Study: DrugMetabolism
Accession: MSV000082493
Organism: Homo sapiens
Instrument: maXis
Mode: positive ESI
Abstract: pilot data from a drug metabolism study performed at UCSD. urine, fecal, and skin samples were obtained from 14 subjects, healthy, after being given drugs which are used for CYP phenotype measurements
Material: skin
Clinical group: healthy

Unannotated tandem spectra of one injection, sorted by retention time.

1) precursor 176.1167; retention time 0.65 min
176.1163 <1000> / 157.0853 <223> / 139.0675 <87> / 129.0491 <68> / 143.0324 <63> /
105.0336 <59> / 164.9789 <52> / 119.0002 <48> / 112.0470 <46> / 100.0757 <42> /
140.0777 <42> / 139.0097 <41> / 136.9281 <37> / 153.9571 <35> / 115.0319 <33> /
174.0480 <33> / 85.0579 <31>

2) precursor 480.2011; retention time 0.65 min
166.0840 <1000> / 120.0759 <206> / 337.1102 <114> / 167.0891 <53> / 268.1112 <35> /
149.0491 <29> / 217.0837 <26> / 318.9945 <26> / 266.0601 <25> / 309.2173 <25> /
151.0506 <24> / 234.1077 <24> / 281.0289 <24> / 103.0553 <23> / 194.9633 <23> /
299.0238 <23> / 309.1087 <23> / 387.0985 <23> / 134.0365 <21> / 184.1333 <21> /
347.9478 <21> / 131.0399 <20>

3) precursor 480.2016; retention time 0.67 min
166.0850 <1000> / 120.0772 <350> / 337.1013 <271> / 167.0862 <111> / 338.1144 <90> /
149.0487 <41> / 235.0306 <38> / 285.0629 <38> / 168.0472 <37> / 168.0897 <35> /
252.0871 <35> / 271.1074 <35> / 455.7241 <34> / 218.0146 <33> / 350.1323 <33> /
417.2025 <33> / 239.0862 <32> / 335.0987 <31> / 333.0042 <30> / 121.0816 <29> /
478.2458 <29> / 159.7969 <27>

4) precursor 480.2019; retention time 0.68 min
166.0829 <1000> / 337.1064 <413> / 120.0731 <198> / 338.1067 <146> / 149.0557 <116> /
121.0821 <57> / 327.0363 <53> / 167.0951 <51> / 382.0647 <51> / 449.1691 <48> /
432.1413 <46> / 353.4163 <42> / 447.9716 <42> / 251.1227 <39> / 387.0888 <39> /
233.0883 <37> / 261.0017 <37> / 292.0823 <37> / 317.1107 <36> / 241.1037 <33> /
319.1147 <33> / 339.1092 <33>

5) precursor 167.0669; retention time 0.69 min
120.0775 <1000> / 121.0805 <162> / 167.0661 <151> / 149.0587 <122> / 107.0436 <24>

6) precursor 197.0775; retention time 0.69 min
197.0777 <1000> / 174.0166 <118> / 133.0483 <114> / 136.0759 <114> / 169.0502 <108> /
85.0214 <105> / 113.9389 <88> / 151.0363 <88> / 174.9897 <88> / 115.0498 <85> /
125.0004 <85> / 179.1225 <78> / 151.0728 <75> / 154.9377 <72> / 190.9510 <72> /
138.1029 <62> / 155.9615 <59>

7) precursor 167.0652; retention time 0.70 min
120.0776 <1000> / 167.0659 <550> / 121.0780 <186> / 105.0292 <103> / 84.9567 <54> /
149.0852 <53> / 131.0449 <45> / 150.0634 <38> / 91.0458 <32> / 144.0031 <32> /
149.0572 <31> / 152.0531 <31> / 120.0313 <29> / 161.9957 <27> / 148.0374 <26> /
148.1089 <26> / 121.9730 <24> / 113.0194 <21> / 133.9986 <21> / 139.9802 <20> /
148.0728 <20>

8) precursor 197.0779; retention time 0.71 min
197.0775 <1000> / 109.0639 <144> / 153.0417 <121> / 187.0580 <92> / 85.0261 <89> /
178.0827 <83> / 89.0509 <69> / 151.0709 <66> / 145.0500 <63> / 181.9372 <63> /
109.9350 <60> / 156.9978 <60> / 116.0642 <57> / 190.9881 <57> / 178.0505 <52> /
179.0630 <46>

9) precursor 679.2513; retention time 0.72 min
365.1360 <1000> / 337.1026 <536> / 366.1398 <396> / 338.1095 <232> / 427.9953 <53> /
622.0275 <50> / 278.9826 <45> / 299.0857 <44> / 377.1614 <44> / 367.1331 <40> /
127.0711 <37> / 467.0052 <36> / 563.5625 <34> / 334.1307 <33> / 356.9603 <33> /
446.9806 <33> / 469.0665 <33> / 500.1208 <33> / 521.5992 <31> / 556.7675 <31> /
624.2867 <31> / 348.1312 <30>

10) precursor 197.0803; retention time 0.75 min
197.0773 <1000> / 174.9679 <108> / 142.9776 <105> / 188.0402 <102> / 187.0465 <92> /
168.9245 <89> / 161.0923 <86> / 163.0268 <86> / 126.9473 <83> / 167.0653 <83> /
129.0204 <80> / 154.9379 <80> / 124.0354 <77> / 105.0301 <71> / 133.0276 <71> /
136.0781 <71> / 179.0665 <68> / 185.0021 <68> / 176.1036 <62> / 173.9867 <52>

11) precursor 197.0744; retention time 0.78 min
197.0776 <1000> / 139.0388 <141> / 154.0798 <135> / 179.0683 <97> / 149.0517 <95> /
126.0620 <84> / 97.0484 <81> / 133.0594 <81> / 109.0613 <68> / 118.9138 <62> /
156.9620 <62> / 135.0367 <57> / 165.0508 <57> / 181.0332 <57> / 137.0590 <54> /
156.1051 <51> / 145.9845 <49> / 135.0742 <43> / 191.0198 <43>

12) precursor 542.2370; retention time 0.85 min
337.1046 <1000> / 338.1072 <217> / 228.1189 <162> / 339.1074 <24> / 337.0115 <21>

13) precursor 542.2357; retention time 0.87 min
337.1051 <1000> / 338.1068 <212> / 228.1194 <143> / 233.0754 <21>

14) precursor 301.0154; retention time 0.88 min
221.0573 <1000> / 186.0906 <143> / 223.0534 <117> / 157.0890 <111> / 301.0166 <84> /
202.1041 <66> / 183.9532 <62> / 222.0592 <59> / 242.1188 <46> / 172.0719 <44> /
169.0609 <43> / 225.1136 <43> / 279.0370 <43> / 204.0425 <40> / 231.0195 <40> /
236.0570 <38> / 291.1380 <38> / 187.0838 <37> / 278.0606 <37> / 145.0850 <35> /
233.0690 <35> / 137.0672 <34>

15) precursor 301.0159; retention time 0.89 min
221.0574 <1000> / 186.0882 <158> / 301.0156 <129> / 222.0585 <105> / 223.0569 <101> /
151.0414 <70> / 157.0786 <69> / 299.2615 <30> / 286.1792 <29> / 299.1108 <29> /
278.0657 <28> / 204.0325 <27> / 237.0495 <27> / 283.0424 <25> / 143.0213 <24> /
235.0201 <24> / 111.0701 <23> / 224.0527 <23> / 199.0999 <22> / 213.0113 <22> /
232.0543 <22> / 251.0538 <22>

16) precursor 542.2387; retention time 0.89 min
337.1047 <1000> / 338.1070 <166> / 228.1209 <109> / 229.1240 <33> / 339.1143 <29> /
292.9943 <22>

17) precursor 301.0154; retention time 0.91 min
221.0562 <1000> / 301.0145 <218> / 223.0549 <213> / 186.0883 <111> / 225.1134 <90> /
222.0592 <80> / 185.0794 <40> / 220.0472 <38> / 151.0395 <33> / 157.0817 <33> /
213.0878 <31> / 83.0783 <30> / 259.9907 <30> / 179.0630 <28> / 185.1196 <28> /
202.0917 <23> / 155.0702 <22> / 106.9659 <21> / 199.0917 <21> / 258.0461 <21> /
264.0556 <21> / 279.9232 <21>

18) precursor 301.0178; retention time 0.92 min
221.0585 <1000> / 301.0193 <234> / 222.0617 <114> / 186.0863 <113> / 223.0563 <112> /
185.0819 <97> / 157.0801 <82> / 299.1541 <62> / 260.0534 <52> / 258.2534 <47> /
219.0377 <33> / 220.0626 <32> / 265.0211 <32> / 225.1132 <31> / 246.1462 <30> /
87.0349 <29> / 145.0850 <29> / 180.0068 <27> / 203.0017 <26> / 209.1166 <26> /
105.0333 <25> / 163.0790 <25>

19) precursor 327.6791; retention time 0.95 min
225.1110 <1000> / 226.1135 <113> / 200.9904 <74> / 196.9717 <62> / 326.1115 <60> /
242.1012 <58> / 243.1228 <58> / 187.0518 <56> / 143.0008 <51> / 197.1124 <51> /
232.0823 <49> / 301.0053 <49> / 301.1004 <49> / 310.2058 <49> / 167.1375 <47> /
181.1084 <45> / 195.0614 <45> / 284.1196 <45> / 244.1017 <43> / 177.0412 <41> /
215.0633 <41> / 223.0916 <41>

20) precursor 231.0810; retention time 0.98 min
188.1156 <1000> / 231.0844 <618> / 197.0138 <272> / 185.1197 <250> / 215.0901 <228> /
105.0270 <213> / 179.0036 <213> / 208.9261 <206> / 228.1204 <206> / 203.0628 <184> /
175.0148 <177> / 220.0537 <177> / 213.9218 <169> / 171.0803 <147> / 208.9772 <147> /
160.9894 <140>

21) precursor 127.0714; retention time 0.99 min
127.0725 <1000> / 99.0733 <626> / 114.0412 <352> / 81.0640 <261> / 100.0809 <117> /
109.0242 <64> / 85.0616 <59> / 79.0472 <53> / 109.0549 <45>

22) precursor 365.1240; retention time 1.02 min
233.0761 <1000> / 230.0758 <282> / 243.0996 <282> / 192.0716 <225> / 237.0679 <211> /
219.0490 <204> / 105.0273 <197> / 347.1152 <197> / 334.0977 <190> / 349.1576 <190> /
157.0747 <176> / 320.1616 <176> / 166.0396 <155> / 228.1161 <155> / 168.0374 <148> /
221.0577 <141> / 249.0421 <141> / 290.8801 <141> / 192.9936 <134> / 213.0177 <134> /
220.1601 <134> / 199.0218 <120>

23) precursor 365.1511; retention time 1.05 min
233.0807 <1000> / 219.0498 <256> / 157.0800 <217> / 285.1806 <211> / 237.0628 <200> /
179.0538 <156> / 105.0342 <144> / 152.0518 <144> / 181.0820 <144> / 187.0527 <139> /
173.0555 <128> / 201.9879 <128> / 181.0507 <122> / 234.0814 <117> / 243.1033 <117> /
256.9787 <117> / 281.1468 <117> / 214.8712 <106> / 215.0202 <106> / 331.0988 <106> /
141.0555 <100> / 276.0760 <100>

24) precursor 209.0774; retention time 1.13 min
149.0574 <1000> / 209.0747 <551> / 105.0305 <364> / 205.0624 <100> / 130.0248 <97> /
151.1066 <82> / 134.0412 <76> / 137.0345 <73> / 172.0536 <73> / 102.9625 <70> /
156.0562 <70> / 167.9673 <70> / 89.0550 <65> / 163.0384 <65> / 148.1033 <59> /
163.1113 <53> / 204.9709 <47>

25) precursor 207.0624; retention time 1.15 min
207.0631 <1000> / 105.0306 <158> / 152.0307 <100> / 179.9697 <97> / 180.0640 <91> /
170.1194 <88> / 202.9524 <82> / 138.0570 <79> / 178.9931 <73> / 133.1016 <70> /
148.0881 <70> / 149.0932 <70> / 160.0529 <67> / 167.9928 <64> / 172.0509 <64> /
183.0573 <64> / 161.0315 <61> / 198.9974 <61> / 203.0625 <61> / 130.9887 <58> /
189.0455 <58>

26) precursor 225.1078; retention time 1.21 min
225.1086 <1000> / 181.0872 <155> / 206.0769 <151> / 207.1343 <144> / 189.0901 <113> /
209.1467 <100> / 111.9793 <96> / 163.1089 <96> / 134.9173 <89> / 105.0369 <82> /
159.0607 <82> / 185.0786 <82> / 208.0908 <82> / 141.9651 <79> / 133.0376 <76> /
122.9977 <62>

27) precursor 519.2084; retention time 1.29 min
205.0965 <1000> / 337.1038 <657> / 188.0692 <419> / 206.0977 <158> / 259.0841 <132> /
337.1441 <111> / 338.1229 <103> / 366.1362 <94> / 268.8362 <91> / 501.7929 <91> /
159.0874 <88> / 173.0779 <82> / 253.0590 <73> / 146.0489 <70> / 488.1392 <70> /
223.0605 <67> / 307.1526 <65> / 229.0776 <62> / 163.0786 <59> / 249.0867 <56> /
483.2069 <56> / 147.0417 <53>

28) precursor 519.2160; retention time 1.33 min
205.0963 <1000> / 188.0686 <837> / 337.1065 <606> / 283.0353 <91> / 238.0255 <84> /
293.0461 <84> / 338.1125 <84> / 213.0783 <75> / 259.0079 <68> / 301.1447 <68> /
323.9701 <68> / 396.4420 <68> / 312.0814 <66> / 260.9962 <63> / 261.0616 <63> /
197.0267 <59> / 146.0636 <57> / 159.0841 <57> / 337.0733 <57> / 349.1324 <57> /
419.0506 <57> / 97.0011 <54>

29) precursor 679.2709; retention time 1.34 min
365.1371 <1000> / 337.1066 <444> / 366.1396 <200> / 338.1073 <154> / 365.0848 <59> /
367.1465 <50> / 507.0502 <46> / 180.0723 <41> / 604.1503 <41> / 426.0107 <33> /
498.8889 <31> / 285.0213 <30> / 613.9546 <28> / 446.9630 <27> / 510.9315 <27> /
553.0914 <27> / 163.0746 <26> / 347.0168 <26> / 429.9002 <26> / 483.1864 <26> /
605.9478 <26> / 340.7389 <25>

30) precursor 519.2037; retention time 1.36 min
205.0965 <1000> / 188.0695 <828> / 337.1105 <520> / 338.1062 <227> / 146.0576 <166> /
425.0878 <142> / 311.2649 <133> / 329.0265 <109> / 335.0603 <100> / 341.0807 <100> /
362.9983 <100> / 422.1170 <97> / 431.2999 <97> / 283.0257 <91> / 351.0422 <91> /
189.0732 <85> / 261.1008 <85> / 445.0233 <85> / 347.0418 <79> / 404.1642 <76> /
207.0914 <73> / 252.9123 <73>

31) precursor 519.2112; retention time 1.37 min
205.0952 <1000> / 337.1062 <483> / 188.0699 <478> / 338.1103 <116> / 206.0990 <96> /
356.0932 <87> / 146.0441 <77> / 118.0592 <66> / 263.1129 <66> / 424.9510 <66> /
363.9147 <64> / 144.0691 <61> / 221.1580 <61> / 345.0900 <59> / 189.0677 <57> /
337.0372 <55> / 397.9349 <55> / 115.0527 <52> / 204.1077 <52> / 262.1103 <52> /
351.0128 <52> / 337.0687 <50>

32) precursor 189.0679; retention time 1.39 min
146.0576 <1000> / 118.0622 <234> / 144.0773 <167> / 143.0673 <93> / 164.9092 <80> /
170.0621 <76> / 142.0578 <67> / 144.0445 <61> / 118.0435 <58> / 99.0778 <52> /
106.0411 <52> / 128.0983 <52> / 182.9464 <50> / 148.0626 <48> / 111.0370 <45> /
134.9741 <45> / 159.9665 <41> / 90.9453 <39> / 153.0885 <37>

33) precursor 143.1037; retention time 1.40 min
143.1059 <1000> / 125.0945 <896> / 107.0807 <583> / 85.0599 <209> / 97.0957 <124> /
133.0024 <118> / 123.0389 <102> / 83.0414 <99> / 140.0603 <91> / 107.9470 <85> /
124.0250 <77> / 116.0539 <71> / 118.0413 <60> / 81.0652 <49> / 98.9817 <49> /
89.9340 <47> / 127.0916 <47>

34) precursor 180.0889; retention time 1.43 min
171.0828 <1000> / 180.0866 <341> / 107.0821 <136> / 162.0766 <133> / 159.0824 <107> /
172.0899 <96> / 109.0974 <88> / 144.0616 <80> / 118.0445 <69> / 121.0654 <67> /
161.0556 <64> / 157.0545 <61> / 159.0312 <61> / 133.0259 <53> / 159.9698 <53> /
127.0710 <51> / 141.9536 <48> / 143.1037 <48> / 129.9758 <45> / 173.1011 <43>

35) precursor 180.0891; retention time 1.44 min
180.0891 <1000> / 171.0839 <890> / 162.0809 <226> / 127.0535 <96> / 153.0696 <90> /
171.0385 <84> / 173.0111 <84> / 126.0967 <81> / 157.0475 <81> / 159.0939 <78> /
143.1030 <75> / 146.9825 <70> / 150.0811 <67> / 152.0961 <67> / 159.9698 <64> /
173.0454 <61> / 164.1124 <55> / 175.0052 <55> / 104.9409 <46>

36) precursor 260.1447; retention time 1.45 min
143.1037 <1000> / 180.0881 <595> / 243.0294 <445> / 171.0833 <307> / 217.0729 <252> /
125.0919 <241> / 235.0874 <234> / 130.0463 <157> / 132.0978 <157> / 244.1173 <131> /
189.1216 <117> / 162.0837 <91> / 182.1295 <91> / 251.1606 <91> / 198.1313 <88> /
199.0618 <88> / 234.1095 <88> / 150.9651 <84> / 172.9411 <84> / 214.1472 <84> /
107.0831 <80> / 215.0340 <80>

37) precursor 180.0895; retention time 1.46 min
180.0896 <1000> / 171.0848 <714> / 162.0759 <106> / 159.0823 <72> / 125.0895 <64> /
173.0479 <62> / 163.0712 <60> / 143.1048 <56> / 172.0838 <54> / 146.0401 <52> /
175.7952 <45> / 153.0556 <44> / 158.0486 <44> / 157.9717 <43> / 136.0419 <41> /
164.0725 <39> / 105.0265 <37> / 168.0726 <35> / 93.0670 <31> / 173.0824 <31> /
118.0427 <28> / 127.0009 <27>

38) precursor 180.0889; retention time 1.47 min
171.0830 <1000> / 180.0893 <341> / 162.0800 <92> / 144.0594 <60> / 141.0557 <42> /
143.1016 <37> / 109.0367 <36> / 113.9446 <36> / 153.0736 <34> / 163.0221 <34> /
153.0914 <33> / 151.0606 <31> / 170.0643 <29> / 125.0840 <28> / 136.9318 <28> /
159.0696 <27> / 141.0412 <26> / 168.9972 <23> / 172.0827 <22> / 173.0456 <21> /
107.0836 <20> / 152.0802 <20>

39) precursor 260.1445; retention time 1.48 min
180.0907 <1000> / 171.0857 <554> / 143.1018 <304> / 243.0310 <208> / 132.0984 <176> /
86.0933 <142> / 125.0940 <138> / 217.0723 <130> / 215.0333 <93> / 198.1116 <86> /
244.1211 <66> / 218.0718 <63> / 162.0724 <52> / 209.0845 <49> / 144.1058 <47> /
235.0824 <47> / 223.0923 <46> / 170.1089 <43> / 207.0916 <43> / 217.0513 <43> /
172.9986 <42> / 231.0383 <42>

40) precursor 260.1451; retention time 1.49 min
180.0890 <1000> / 171.0826 <399> / 143.1035 <289> / 217.0720 <139> / 181.0923 <79> /
243.0342 <79> / 107.0813 <54> / 83.0437 <52> / 172.0878 <45> / 132.0945 <44> /
235.0812 <43> / 83.0832 <39> / 200.9823 <39> / 199.0638 <37> / 227.0015 <37> /
198.1131 <33> / 215.0297 <33> / 145.0682 <32> / 237.0444 <32> / 244.0416 <32> /
233.0482 <30> / 126.1005 <29>

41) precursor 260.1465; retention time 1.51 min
180.0891 <1000> / 171.0823 <661> / 143.1043 <257> / 217.0757 <90> / 243.0344 <84> /
235.1092 <49> / 199.0648 <47> / 162.0792 <46> / 132.1005 <38> / 125.0922 <36> /
175.8203 <32> / 188.9819 <32> / 244.1676 <32> / 231.0325 <31> / 171.1964 <28> /
217.0475 <27> / 241.1010 <26> / 182.0872 <26> / 181.0595 <25> / 170.0954 <22> /
200.0662 <22> / 213.0705 <22>

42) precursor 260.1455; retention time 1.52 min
180.0897 <1000> / 171.0834 <395> / 143.1048 <204> / 125.0964 <93> / 162.0780 <90> /
199.0610 <88> / 243.0265 <59> / 198.1076 <50> / 217.0751 <37> / 244.1175 <34> /
90.9441 <33> / 195.8790 <33> / 242.0158 <33> / 88.9635 <32> / 231.0855 <32> /
216.9234 <30> / 81.0281 <29> / 197.0153 <28> / 128.9539 <27> / 235.0842 <27> /
132.0979 <26> / 172.0829 <26>

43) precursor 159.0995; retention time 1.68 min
141.0883 <1000> / 97.0626 <270> / 95.0802 <193> / 128.9467 <188> / 142.0967 <129> /
106.9903 <121> / 125.0022 <62> / 131.0522 <57> / 141.0316 <57> / 99.0384 <49> /
124.0808 <49> / 153.9503 <49> / 153.0013 <45>

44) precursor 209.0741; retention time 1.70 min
149.0578 <1000> / 105.0286 <344> / 209.0775 <288> / 99.0410 <86> / 206.0122 <78> /
153.0913 <75> / 135.0016 <67> / 191.0703 <67> / 107.0841 <65> / 83.9711 <62> /
178.0889 <56> / 148.0117 <51> / 177.0511 <51> / 190.0421 <51> / 159.0165 <48> /
173.1262 <48>

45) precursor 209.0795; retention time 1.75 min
149.0571 <1000> / 105.0305 <280> / 113.0547 <109> / 191.1816 <109> / 181.1292 <79> /
191.1064 <76> / 193.1552 <72> / 149.0126 <66> / 186.9528 <59> / 123.0419 <53>

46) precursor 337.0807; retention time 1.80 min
181.0812 <1000> / 182.0849 <88> / 183.0966 <80> / 215.0628 <72> / 234.9269 <65> /
271.0228 <58> / 239.0557 <48> / 317.0296 <48> / 129.0513 <46> / 183.1523 <46> /
256.0886 <46> / 264.0411 <42> / 178.0291 <39> / 297.1233 <39> / 147.0422 <38> /
177.0457 <38> / 274.8764 <38> / 291.1360 <35> / 301.1825 <35> / 306.0815 <35> /
151.0692 <33> / 203.0824 <33>

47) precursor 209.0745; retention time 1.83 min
149.0570 <1000> / 209.0756 <434> / 105.0277 <309> / 186.0466 <142> / 83.9260 <129> /
166.1242 <112> / 178.0763 <105> / 178.9970 <102> / 149.0807 <95> / 145.0340 <85> /
206.0707 <85> / 132.1136 <81> / 184.9677 <81> / 157.0282 <78> / 77.0320 <75> /
123.0755 <75> / 175.9924 <71> / 162.1008 <68> / 173.1298 <64> / 162.0043 <61> /
191.1805 <58> / 150.0650 <54>

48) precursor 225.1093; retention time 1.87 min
225.1083 <1000> / 136.0452 <114> / 207.9840 <107> / 207.1423 <97> / 114.9518 <94> /
139.0719 <94> / 196.1628 <87> / 127.0920 <80> / 145.0826 <80> / 145.9284 <80> /
159.9574 <74> / 149.0547 <70> / 151.0754 <67> / 185.0382 <67> / 209.0438 <67> /
151.1161 <64>

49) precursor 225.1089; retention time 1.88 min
225.1088 <1000> / 159.9685 <109> / 192.0621 <82> / 165.0533 <73> / 211.1029 <71> /
149.0591 <65> / 127.0691 <61> / 168.0315 <61> / 158.9954 <57> / 219.0143 <53> /
189.1185 <52> / 220.0603 <52> / 93.0657 <50> / 185.0429 <50> / 166.0570 <48> /
163.0665 <46> / 207.0888 <44> / 183.1001 <42> / 187.9495 <42> / 165.0894 <40> /
186.9796 <40> / 171.9823 <38>

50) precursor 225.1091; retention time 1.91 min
225.1076 <1000> / 129.0569 <74> / 83.0742 <68> / 165.0505 <66> / 189.0904 <66> /
154.0267 <65> / 201.0969 <63> / 160.0320 <57> / 208.0820 <56> / 181.9507 <52> /
149.0936 <50> / 149.0555 <48> / 151.0322 <47> / 81.0283 <45> / 105.0309 <41> /
182.9404 <41> / 111.0761 <39> / 163.0275 <39> / 95.0749 <36> / 185.0291 <36> /
139.1075 <34> / 159.9707 <34>

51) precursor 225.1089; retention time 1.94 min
225.1087 <1000> / 181.0384 <66> / 209.0809 <66> / 151.0515 <64> / 165.0894 <64> /
207.1427 <60> / 105.0292 <56> / 209.1525 <54> / 115.0302 <53> / 151.1119 <53> /
164.9599 <53> / 213.0760 <49> / 127.0330 <47> / 212.0671 <43> / 214.0128 <43> /
179.0683 <41> / 182.0151 <39> / 171.9667 <38> / 179.9991 <38> / 200.9742 <38> /
203.9291 <38> / 99.0385 <34>

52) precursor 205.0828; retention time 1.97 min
205.0825 <1000> / 147.0411 <121> / 195.0496 <60> / 100.9389 <41> / 201.0652 <41> /
186.0815 <40> / 132.0451 <37> / 188.0249 <37> / 147.1123 <36> / 178.1390 <36> /
127.0670 <33> / 153.0897 <30> / 84.0809 <28> / 99.0743 <26> / 152.9904 <26> /
181.9531 <26> / 143.9469 <24> / 188.0711 <23>

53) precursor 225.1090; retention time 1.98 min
225.1083 <1000> / 166.9875 <74> / 209.1524 <67> / 151.1076 <63> / 176.0527 <63> /
207.1438 <61> / 177.0352 <60> / 193.0670 <60> / 186.0790 <58> / 167.1046 <56> /
170.0606 <56> / 179.9557 <51> / 123.0800 <47> / 191.1415 <47> / 99.0429 <45> /
139.0456 <45> / 154.9951 <45> / 189.0763 <45> / 127.0497 <43> / 178.0150 <43> /
97.0984 <42> / 125.0975 <42>

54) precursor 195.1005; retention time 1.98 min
195.0986 <1000> / 174.0506 <107> / 158.9764 <104> / 170.9218 <90> / 165.0574 <84> /
118.0251 <78> / 165.0191 <67> / 136.1161 <61> / 135.0425 <58> / 179.0710 <58> /
177.0834 <55> / 131.9715 <49> / 165.9835 <49> / 173.0087 <46>

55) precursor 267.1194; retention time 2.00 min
267.1185 <1000> / 139.0544 <101> / 237.0534 <90> / 246.0759 <88> / 229.0649 <85> /
241.0183 <79> / 220.0827 <77> / 224.1257 <77> / 249.0392 <77> / 167.0672 <74> /
220.0031 <74> / 189.0300 <68> / 228.9801 <68> / 167.1036 <66> / 223.0696 <66> /
178.9995 <63> / 223.0259 <63> / 233.1057 <63> / 249.1093 <63> / 163.0352 <60> /
256.0668 <60> / 247.1293 <58>

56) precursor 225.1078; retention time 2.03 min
225.1085 <1000> / 207.0988 <103> / 127.1149 <46> / 163.0669 <46> / 109.0562 <43> /
159.9862 <39> / 93.0297 <38> / 117.9236 <38> / 183.0676 <36> / 184.9203 <36> /
147.0768 <35> / 179.1151 <35> / 136.0384 <34> / 151.0702 <34> / 141.9608 <32> /
139.0735 <29> / 179.0018 <29> / 148.9494 <28> / 149.0941 <28> / 191.1477 <28> /
201.9430 <28> / 185.9842 <25>

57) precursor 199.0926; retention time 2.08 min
199.0930 <1000> / 181.0860 <280> / 183.0964 <108> / 99.0396 <54> / 153.1362 <42> /
179.0602 <42> / 127.0746 <40> / 111.1184 <38> / 127.0379 <35> / 158.0006 <32> /
166.0576 <32> / 151.0379 <31> / 158.9601 <31> / 93.0636 <29> / 105.0300 <28> /
176.0094 <28> / 113.0472 <26> / 111.0770 <23> / 117.0670 <23>

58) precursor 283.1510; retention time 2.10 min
283.1510 <1000> / 139.0370 <82> / 111.0387 <44> / 220.0247 <38> / 223.1128 <38> /
228.0755 <37> / 221.0894 <36> / 273.0480 <36> / 229.9924 <35> / 261.0616 <33> /
162.0585 <32> / 262.0353 <32> / 265.1163 <32> / 273.1078 <32> / 105.0314 <31> /
123.0780 <30> / 217.1214 <30> / 267.1159 <29> / 192.1744 <28> / 196.0902 <28> /
235.0988 <28> / 151.0395 <26>

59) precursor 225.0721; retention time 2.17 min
225.0740 <1000> / 223.0993 <217> / 209.1470 <207> / 207.1328 <197> / 149.0921 <190> /
209.0807 <180> / 189.1277 <143> / 127.1091 <107> / 208.1417 <107> / 218.0897 <100> /
126.0900 <93> / 196.0715 <90> / 105.0282 <87> / 111.0386 <87> / 189.0816 <87> /
196.1321 <87> / 206.0909 <87> / 200.9792 <83> / 131.9716 <77> / 149.0605 <77> /
206.1549 <77> / 216.0640 <77>

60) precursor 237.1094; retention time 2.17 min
237.1110 <1000> / 154.0683 <77> / 229.1074 <77> / 161.0562 <73> / 219.0681 <68> /
207.0640 <58> / 95.0450 <56> / 158.0417 <50> / 192.1086 <48> / 120.0789 <44> /
184.0344 <43> / 105.0304 <41> / 179.0643 <41> / 233.0598 <39> / 134.8847 <37> /
151.1071 <37> / 163.0666 <33> / 170.0577 <33>

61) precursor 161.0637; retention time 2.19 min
161.0624 <1000> / 126.0386 <166> / 139.0531 <91> / 159.0575 <84> / 159.0828 <77> /
144.1328 <73> / 115.0741 <68> / 148.0539 <63> / 105.0293 <59> / 143.0659 <54> /
145.0786 <52> / 135.0473 <47>

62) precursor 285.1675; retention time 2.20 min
285.1693 <1000> / 283.1498 <220> / 210.1121 <103> / 221.0555 <100> / 205.1273 <97> /
267.1524 <93> / 89.0553 <70> / 209.1343 <58> / 189.0663 <55> / 148.0739 <53> /
265.1451 <52> / 119.0840 <47> / 143.1045 <47> / 180.0269 <47> / 199.0254 <47> /
165.1130 <45> / 183.1206 <45> / 241.0768 <43> / 149.0562 <40> / 280.0965 <40> /
147.0797 <38> / 163.1090 <38>

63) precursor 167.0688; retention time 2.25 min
167.0666 <1000> / 84.9548 <222> / 107.0862 <169> / 149.0894 <119> / 76.9467 <75> /
151.0636 <75> / 157.0493 <75> / 83.0343 <69> / 119.0851 <67> / 93.0589 <64> /
110.1342 <64> / 138.0436 <64> / 138.1010 <61> / 118.9174 <58> / 156.9558 <56> /
149.0538 <47> / 152.0217 <44> / 161.0109 <44>
